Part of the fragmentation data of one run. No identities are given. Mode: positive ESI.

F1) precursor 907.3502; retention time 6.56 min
- above 70% of base peak: 907.3498
- below 10%: 247.1685 / 768.2940 / 886.3665 / 887.3736

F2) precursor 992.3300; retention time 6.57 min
- above 70% of base peak: 907.3502
- 30-70%: 908.3538
- 10-30%: 909.3546
- below 10%: 910.3619 / 992.3202

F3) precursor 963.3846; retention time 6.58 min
- above 70% of base peak: 885.3677
- 30-70%: 886.3690
- 10-30%: 119.0859 / 767.2870 / 807.3207 / 887.3755 / 907.3481 / 908.3502
- below 10%: 91.0556 / 495.1345 / 649.2142 / 650.2133 / 689.2364 / 768.2913 / 769.2948 / 808.3287 / 888.3807

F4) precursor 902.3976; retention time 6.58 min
- above 70% of base peak: 885.3685 / 886.3711
- 30-70%: 767.2922
- 10-30%: 119.0868 / 768.2876 / 807.3214 / 887.3824
- below 10%: 377.0534 / 455.1002 / 515.1847 / 571.1646 / 649.2122 / 650.2046 / 689.2411 / 729.2678 / 808.3285 / 809.3319 / 888.3834

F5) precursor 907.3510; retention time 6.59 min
- above 70% of base peak: 907.3500
- below 10%: 515.1951 / 768.2972 / 886.3687 / 887.3751

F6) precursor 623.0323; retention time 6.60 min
- above 70% of base peak: 540.0064 / 623.0316
- 30-70%: 477.9903 / 620.4128
- 10-30%: 393.9715 / 415.9748 / 475.9934 / 541.0078 / 558.0195 / 620.9139 / 621.4181
- below 10%: 331.9582 / 351.9655 / 394.9728 / 413.9781 / 455.9911 / 457.9817

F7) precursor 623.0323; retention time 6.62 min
- above 70% of base peak: 540.0056 / 623.0319
- 30-70%: 477.9892 / 558.0161
- 10-30%: 393.9717 / 413.9772 / 415.9726 / 455.9890 / 475.9913 / 620.4154
- below 10%: 289.9443 / 291.9402 / 331.9547 / 395.9696 / 457.9868 / 541.0099 / 620.9134 / 621.4193

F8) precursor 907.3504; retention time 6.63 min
- above 70% of base peak: 907.3494
- below 10%: 124.0879 / 247.1654 / 475.1930 / 710.4827 / 768.2850 / 886.3655

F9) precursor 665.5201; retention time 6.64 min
- above 70% of base peak: 524.5041
- 30-70%: 525.5071
- 10-30%: 312.2907 / 523.4720
- below 10%: 298.2759 / 495.2668 / 506.4963 / 526.5100

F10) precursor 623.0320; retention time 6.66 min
- above 70% of base peak: 540.0056 / 623.0323
- 30-70%: 477.9909 / 558.0162
- 10-30%: 393.9706 / 413.9789 / 455.9860 / 475.9948
- below 10%: 289.9430 / 331.9547 / 351.9602 / 415.9733 / 416.9616 / 457.9821 / 541.0078

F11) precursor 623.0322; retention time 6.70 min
- above 70% of base peak: 540.0062 / 623.0314
- 30-70%: 477.9908 / 558.0180
- 10-30%: 393.9689 / 415.9730 / 455.9857 / 475.9936
- below 10%: 289.9454 / 331.9538 / 351.9622 / 395.9659 / 413.9782 / 457.9872 / 541.0120

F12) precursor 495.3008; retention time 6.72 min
- above 70% of base peak: 495.3013
- below 10%: 107.9672 / 132.1037 / 176.0739 / 184.8874 / 363.1708 / 409.1772 / 441.2149 / 452.2443 / 465.0827

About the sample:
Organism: Bacteroides thetaiotaomicron
Acquired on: impact HD
Extract: methanol-water (1:1)
Medium: diluted BHI
Material: bacterial culture
Treatment: reference chemical compound mix
Setting: anaerobic
Time: 48 h
Strain: VPI-5482
Project: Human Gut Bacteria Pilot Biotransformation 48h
